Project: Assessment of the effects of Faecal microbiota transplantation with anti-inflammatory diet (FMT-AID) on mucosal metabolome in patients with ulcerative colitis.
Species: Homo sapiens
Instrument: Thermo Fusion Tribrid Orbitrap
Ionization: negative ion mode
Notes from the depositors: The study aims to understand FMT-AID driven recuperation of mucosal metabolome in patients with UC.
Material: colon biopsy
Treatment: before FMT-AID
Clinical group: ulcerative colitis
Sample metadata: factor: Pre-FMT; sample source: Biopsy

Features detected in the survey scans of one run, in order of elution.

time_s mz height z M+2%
196 73.9704 1.3e4 - -
196 345.1417 1.0e4 - -
196 135.9019 7.5e3 - -
198 199.0724 2.3e4 - -
198 116.9309 1.1e4 - -
198 160.9392 1.0e4 - -
198 304.0677 7.6e3 - -
198 320.0727 6.7e3 - -
198 98.9642 6.7e3 - -
198 75.0098 6.2e3 - -
200 291.8838 1.5e4 - -
200 231.0987 6.8e3 - -
200 232.9351 6.5e3 - -
200 266.9240 6.3e3 - -
202 145.9307 1.2e5 - -
202 352.8538 2.1e4 - -
202 158.9409 1.6e4 - -
202 291.8652 1.3e4 - -
202 233.9469 1.3e4 - -
202 208.9344 1.2e4 - -
202 352.1142 9.0e3 - -
202 437.8486 9.0e3 - -
202 299.9192 7.9e3 - -
202 163.8973 7.4e3 - -
202 320.8865 7.0e3 - -
202 156.9634 6.1e3 - -
203 310.9312 5.7e4 - -
203 264.1372 4.6e4 1 -
203 305.0182 3.8e4 - -
203 365.8839 2.6e4 - -
203 304.1516 1.3e4 - -
203 356.8308 1.1e4 - -
203 385.8678 6.8e3 - -
205 285.9087 1.1e5 - -
205 303.9137 4.7e4 - -
205 90.9939 4.5e4 - -
205 226.9181 3.1e4 - -
205 257.9137 3.0e4 - -
205 343.0478 3.0e4 - -
205 261.8511 2.0e4 - -
205 89.0150 1.5e4 - -
205 248.9001 1.5e4 - -
205 112.9875 1.3e4 - -
205 440.8892 1.3e4 - -
205 320.0733 9.8e3 - -
205 201.1132 7.9e3 - -
205 112.9723 7.1e3 - -
205 329.8386 6.4e3 - -
205 316.8876 6.4e3 - -
207 207.0147 3.1e4 - -
207 353.8961 3.0e4 - -
207 146.9232 2.7e4 - -
207 418.0300 2.1e4 - -
207 275.9188 1.8e4 - -
207 260.9164 1.8e4 - -
207 375.8781 1.5e4 - -
207 209.9269 1.4e4 - -
207 158.0458 1.4e4 - -
207 219.0776 1.3e4 - -
207 462.9435 8.6e3 - -
207 384.9356 8.0e3 - -
207 343.9951 7.6e3 - -
207 252.9164 7.1e3 - -
207 166.0145 6.3e3 - -
207 231.8713 6.1e3 - -
209 440.9616 1.7e4 1 -
209 139.0035 9.5e3 - -
209 420.8413 7.6e3 - -
209 157.0869 7.5e3 - -
209 176.9521 7.3e3 - -
210 292.1403 2.7e4 - -
210 609.0758 1.9e4 - -
210 372.9015 1.8e4 - -
210 372.9740 1.7e4 - -
210 440.0119 1.0e4 - -
210 446.9062 1.0e4 - -
210 102.9334 9.8e3 - -
210 433.8717 9.5e3 - -
210 142.9248 9.0e3 - -
210 283.9135 9.0e3 - -
210 320.0514 8.5e3 - -
212 335.8911 5.5e4 - -
212 404.0150 4.3e4 1 -
212 304.0342 4.3e4 2 -
212 118.9267 3.6e4 - -
212 161.9356 3.5e4 - -
212 410.0320 3.1e4 - -
212 419.9883 2.2e4 - -
212 425.9970 2.2e4 - -
212 289.8855 1.5e4 - -
212 201.0881 1.3e4 - -
212 160.8926 1.3e4 - -
212 369.8611 1.1e4 - -
212 432.0140 1.1e4 - -
212 228.9967 9.4e3 - -
212 243.9470 8.9e3 - -
212 89.0339 8.7e3 - -
212 202.1086 7.4e3 - -
212 201.9061 6.4e3 - -
212 265.8510 5.7e3 - -
214 233.9309 3.8e4 - -
214 418.9796 3.6e4 - -
214 235.0460 1.5e4 - -
214 162.9337 1.0e4 - -
214 493.9845 9.0e3 - -
214 161.8940 8.2e3 - -
214 177.0212 7.5e3 - -
214 309.8566 6.6e3 - -
216 159.9390 6.7e4 - -
216 273.0730 5.9e4 - -
216 91.0127 4.0e4 - -
216 146.9232 2.5e4 - -
216 308.0926 1.2e4 - -
216 364.0266 1.0e4 - -
216 421.8836 9.5e3 - -
216 112.0038 6.8e3 - -
216 155.0713 6.6e3 - -
216 282.0362 6.3e3 - -
216 174.0020 5.8e3 - -
217 240.0515 2.3e4 - -
217 227.0674 2.0e4 - -
217 263.0442 1.8e4 - -
217 290.0632 1.4e4 - -
217 237.9304 1.1e4 - -
217 288.1204 8.9e3 - -
217 100.0038 8.5e3 - -
217 226.9660 7.4e3 - -
217 268.8686 7.2e3 - -
217 225.1133 7.1e3 - -
217 841.7674 6.2e3 - -
219 192.9288 5.6e4 - -
219 127.0148 3.2e4 - -
219 204.9424 2.4e4 - -
219 237.0882 1.3e4 - -
219 232.9148 1.1e4 - -
219 187.1088 1.1e4 - -
219 262.9119 8.1e3 - -
219 229.0120 7.2e3 - -
219 173.1183 6.4e3 - -
221 378.9186 2.6e4 - -
221 497.1141 2.0e4 - -
221 376.1363 1.6e4 - -
221 203.9461 1.4e4 - -
221 162.9336 1.1e4 - -
221 120.0123 9.2e3 - -
221 475.1321 8.8e3 - -
221 328.9039 8.7e3 - -
221 240.9029 8.2e3 - -
221 169.0142 6.3e3 - -
223 218.9824 1.8e4 - -
223 213.0381 1.4e4 - -
223 378.0979 9.4e3 - -
223 227.8944 9.4e3 - -
223 191.0561 8.6e3 - -
223 166.0590 8.3e3 - -
223 443.8655 8.0e3 - -
223 259.9339 7.4e3 - -
223 135.9019 6.5e3 - -
225 260.0236 8.2e4 1 -
225 316.9481 2.2e4 - -
225 379.0567 1.8e4 - -
225 143.9353 9.3e3 - -
225 169.0869 9.0e3 - -
225 212.9976 8.1e3 - -
225 158.8930 7.7e3 - -
225 248.0777 6.6e3 - -
226 239.9031 1.1e5 - -
226 655.1867 7.8e4 1 -
226 251.0787 5.6e4 - -
226 160.0614 3.0e4 - -
226 266.0897 1.8e4 - -
226 237.0916 1.5e4 - -
226 101.9407 1.3e4 - -
226 274.1410 1.2e4 - -
226 328.0455 8.1e3 - -
226 251.9384 7.1e3 - -
228 317.0992 8.6e4 1 -
228 302.0662 8.3e4 1 26
228 329.0853 6.6e4 - -
228 275.8799 1.8e4 - -
228 325.0726 1.3e4 - -
228 282.0056 1.1e4 - -
228 238.9969 1.0e4 - -
228 391.0162 9.8e3 - -
228 168.0302 7.9e3 - -
228 200.0565 7.5e3 - -
228 91.0139 7.1e3 - -
228 208.0544 5.7e3 - -
230 315.0839 1.3e4 - -
230 332.0989 7.2e3 - -
232 548.1039 8.6e4 - -
232 591.1796 9.5e3 - -
232 268.1305 9.4e3 - -
232 174.0771 8.9e3 - -
232 332.1465 7.8e3 - -
232 173.0091 7.2e3 - -
233 182.0458 7.6e4 - -
233 147.0661 5.2e4 - -
233 453.0758 4.1e4 - -
233 411.1887 3.1e4 - -
